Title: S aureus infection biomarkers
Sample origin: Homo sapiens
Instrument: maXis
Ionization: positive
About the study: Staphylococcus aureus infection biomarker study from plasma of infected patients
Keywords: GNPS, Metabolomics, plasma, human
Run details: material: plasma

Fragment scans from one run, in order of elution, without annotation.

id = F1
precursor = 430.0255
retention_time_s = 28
                   mz    relative abundance
-------------------------------------------
              196.034                   999
              372.065                   457
              221.003                   331
              197.035                    93
              373.065                    58
              220.971                    33
              116.994                    31
              135.003                    30
              191.038                    30
              132.987                    28
              104.988                    27
              194.079                    24
              152.068                    24
              119.006                    21

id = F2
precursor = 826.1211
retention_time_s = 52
                   mz    relative abundance
-------------------------------------------
              622.030                   999
              188.069                   418
              623.031                   146
              205.097                    98
              189.073                    71
              146.059                    32
              540.008                    24
              624.032                    20
              203.050                    17
              206.093                    11
              159.093                    10

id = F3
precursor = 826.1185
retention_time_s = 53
                   mz    relative abundance
-------------------------------------------
              622.030                   999
              188.070                   435
              623.032                   142
              205.097                   102
              189.075                    41
              146.058                    27
              540.010                    18
              159.088                    18
              624.032                    17
              203.053                    15
              644.008                    14

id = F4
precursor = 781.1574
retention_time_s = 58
                   mz    relative abundance
-------------------------------------------
              160.131                   999
              142.120                   559
              143.108                   115
              622.029                    95
              161.135                    93
              143.124                    78
              125.096                    72
               97.099                    25
              160.094                    23
              144.082                    17
              144.109                    16
              162.135                    11
              107.083                    11

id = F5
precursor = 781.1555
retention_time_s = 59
                   mz    relative abundance
-------------------------------------------
              160.131                   999
              142.121                   444
              622.023                   104
              161.135                    99
              143.106                    97
              125.093                    61
              124.110                    39
              623.022                    16
              161.113                    15
               97.099                    14
              144.107                    13
              474.383                    11
              459.480                    11

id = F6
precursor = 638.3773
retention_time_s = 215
                   mz    relative abundance
-------------------------------------------
              147.045                   999
              191.073                   412
              145.064                   404
              189.094                   229
              165.055                   102
              148.052                    99
              337.201                    78
              585.316                    53
              127.089                    51
              121.031                    48

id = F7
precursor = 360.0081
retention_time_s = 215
                   mz    relative abundance
-------------------------------------------
              299.137                   999
              300.140                   231
              225.075                   175
              255.111                   162
              271.147                   150
              257.128                   123
              212.096                   107
              284.118                   106
              256.120                    96
              242.100                    81
              227.083                    79
              272.141                    76
              297.116                    73
              223.092                    68

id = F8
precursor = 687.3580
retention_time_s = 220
                   mz    relative abundance
-------------------------------------------
              687.358                   999
              622.024                    55
              147.044                    51
              486.962                    43
              263.124                    34
              369.678                    34

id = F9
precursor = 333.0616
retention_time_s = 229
                   mz    relative abundance
-------------------------------------------
              241.096                   999
              226.072                   417
              255.114                   344
              213.100                   262
              240.086                   221
              283.105                   182
              227.116                   177
              229.094                   134
              242.096                   119
              227.077                   105
              212.098                   104
              210.094                    88
              333.062                    65
              225.066                    59

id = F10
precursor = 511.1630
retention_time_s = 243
                   mz    relative abundance
-------------------------------------------
              293.068                   999
              275.057                   302
              311.078                   159
              294.072                   152
              193.052                    95
              211.062                    60
              267.088                    43
              175.040                    41
              276.061                    37
              295.073                    22
              316.082                    20
              312.078                    19
              265.074                    18
              249.078                    12

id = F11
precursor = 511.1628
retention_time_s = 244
                   mz    relative abundance
-------------------------------------------
              293.067                   999
              275.057                   360
              294.071                   166
              311.078                   128
              193.050                   122
              211.063                    79
              175.043                    54
              276.063                    50
              267.086                    26
              277.060                    25
              263.037                    24
              295.065                    21
              249.069                    18
              194.055                    17

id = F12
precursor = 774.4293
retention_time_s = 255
                   mz    relative abundance
-------------------------------------------
              414.297                   999
              415.300                   374
              339.270                   265
              215.176                   136
              321.255                    95
              158.077                    78
              226.144                    78
              201.158                    71
              161.130                    70
              189.167                    69
              340.275                    68
              286.129                    67
              266.169                    67
              318.201                    67

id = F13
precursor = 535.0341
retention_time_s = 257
                   mz    relative abundance
-------------------------------------------
              302.987                   999
              348.973                   422
              188.074                   189
              303.986                   139
              300.994                   113
              293.957                   107
              189.079                   104
              349.974                   101
              304.982                    84
              535.037                    83
              347.956                    79
              319.990                    78
              301.970                    67
              110.072                    52

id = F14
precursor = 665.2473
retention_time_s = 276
                   mz    relative abundance
-------------------------------------------
              315.133                   999
              315.098                   680
              188.068                   616
              233.092                   440
              205.095                   215
              291.096                   209
              316.100                   183
              316.135                   170
              443.145                   170
              232.083                   160
              333.113                   135
              189.074                   104
              187.085                   104
              425.132                    74

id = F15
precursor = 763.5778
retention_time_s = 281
                   mz    relative abundance
-------------------------------------------
              120.080                   999
              207.108                   624
              159.090                   309
              110.068                   248
              227.061                   186
              235.103                   186
              121.083                   180
              129.102                   180
              267.145                   157
              130.063                   149
              244.090                   139
              103.053                   131
              143.078                   130
              132.076                   119

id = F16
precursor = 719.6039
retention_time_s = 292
                   mz    relative abundance
-------------------------------------------
              207.111                   999
              120.080                   482
              159.090                   344
              235.107                   194
              129.101                   178
              136.074                   130
              110.067                   108
              187.071                   104
              208.112                    99
              130.062                    82
              162.090                    82
              144.078                    79
              132.081                    75
              173.091                    70

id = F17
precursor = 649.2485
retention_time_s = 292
                   mz    relative abundance
-------------------------------------------
              299.138                   999
              472.298                   287
              300.142                   206
              315.094                   126
              188.068                   107
              284.111                   105
              102.053                    98
              473.305                    97
              302.121                    84
              136.073                    82
              159.091                    76
              363.216                    72
              337.194                    70
              187.062                    70

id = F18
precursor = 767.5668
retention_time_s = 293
                   mz    relative abundance
-------------------------------------------
              207.112                   999
              120.080                   523
              159.089                   291
              136.075                   266
              235.107                   222
              129.100                   192
              110.069                   180
              208.116                   153
              162.090                   128
              130.064                   100
              310.173                    96
              187.072                    89
              244.091                    83
              119.048                    79

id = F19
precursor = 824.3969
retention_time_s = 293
                   mz    relative abundance
-------------------------------------------
              207.111                   999
              120.079                   614
              235.106                   361
              159.087                   193
              136.074                   186
              129.100                   184
              208.112                   171
              110.069                   159
              201.088                    97
              315.129                    85
              162.087                    85
              310.175                    82
              133.058                    76
              121.082                    74

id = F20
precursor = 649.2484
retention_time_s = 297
                   mz    relative abundance
-------------------------------------------
              299.137                   999
              300.139                   150
              475.338                   141
              427.151                   105
              315.097                    94
              513.214                    83
              301.121                    69
              381.319                    65
              120.080                    64
              188.068                    57
              514.216                    56
              159.083                    54
              472.293                    50
              255.104                    45

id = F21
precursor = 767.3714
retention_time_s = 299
                   mz    relative abundance
-------------------------------------------
              207.112                   999
              120.079                   544
              159.089                   286
              235.106                   232
              129.101                   191
              208.114                   161
              110.069                   161
              136.074                   120
              162.091                   109
              130.064                   107
              244.094                    94
              233.160                    77
              364.165                    70
              187.071                    66

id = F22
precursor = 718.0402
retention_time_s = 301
                   mz    relative abundance
-------------------------------------------
              207.112                   999
              120.080                   675
              159.089                   472
              129.100                   342
              235.107                   260
              136.075                   222
              208.114                   208
              132.081                   171
              121.084                   153
               84.081                   144
              130.065                   143
              144.082                   124
              201.085                   117
              162.091                   113

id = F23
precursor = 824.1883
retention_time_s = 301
                   mz    relative abundance
-------------------------------------------
              207.111                   999
              120.079                   544
              235.108                   343
              159.091                   203
              129.100                   158
              136.075                   151
              208.116                   128
              162.089                   106
              382.174                    90
              315.128                    84
              227.102                    76
              101.068                    70
              110.071                    67
              244.090                    67

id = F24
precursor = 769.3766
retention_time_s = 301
                   mz    relative abundance
-------------------------------------------
              207.111                   999
              120.079                   590
              235.105                   323
              159.089                   220
              110.071                   217
              208.115                   172
              136.074                   171
              162.091                   162
              310.177                   140
              201.084                   122
              129.102                   107
              132.080                   107
              227.104                    86
              226.119                    80

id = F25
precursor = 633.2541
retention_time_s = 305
                   mz    relative abundance
-------------------------------------------
              299.138                   999
              633.256                   415
              300.137                   205
              429.163                   142
              188.072                   132
              327.137                   128
              285.127                   106
              255.108                   101
              427.151                    85
              428.161                    82
              301.118                    78
              205.086                    74
              283.111                    69
              273.115                    68

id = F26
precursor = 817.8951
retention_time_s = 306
                   mz    relative abundance
-------------------------------------------
              120.079                   999
              207.113                   875
              159.090                   358
              129.099                   324
              235.101                   259
              267.146                   178
              310.174                   143
              110.068                   137
              233.162                   119
              208.114                   118
              173.091                   117
              184.078                   114
               86.094                   105
              244.093                    95

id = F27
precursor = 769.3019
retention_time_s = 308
                   mz    relative abundance
-------------------------------------------
              207.111                   999
              120.079                   614
              159.090                   287
              235.107                   241
              162.089                   203
              129.102                   171
              208.115                   155
              130.066                   130
              244.094                   124
              173.094                   121
              141.065                   102
              187.070                    99
              136.072                    96
              121.086                    92

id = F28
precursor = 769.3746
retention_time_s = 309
                   mz    relative abundance
-------------------------------------------
              207.110                   999
              120.078                   695
              159.089                   460
              235.107                   314
              129.100                   243
              136.073                   169
              130.064                   136
              227.104                   130
              315.129                   109
              187.070                   102
              110.071                    98
              162.090                    90
              272.123                    90
              244.091                    90

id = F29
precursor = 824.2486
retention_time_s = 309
                   mz    relative abundance
-------------------------------------------
              207.112                   999
              120.080                   629
              235.107                   412
              159.092                   281
              129.099                   210
              136.075                   165
              162.089                   152
              208.116                   143
              110.068                   125
              382.168                   123
              236.114                   105
              187.070                    84
              244.091                    82
              315.128                    76

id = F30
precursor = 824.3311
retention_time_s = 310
                   mz    relative abundance
-------------------------------------------
              207.112                   999
              120.079                   377
              235.105                   266
              159.089                   228
              129.100                   161
              110.072                   122
              130.062                   114
              136.074                    97
              162.089                    97
              187.071                    96
              217.093                    89
              208.115                    87
              382.174                    86
              364.166                    70
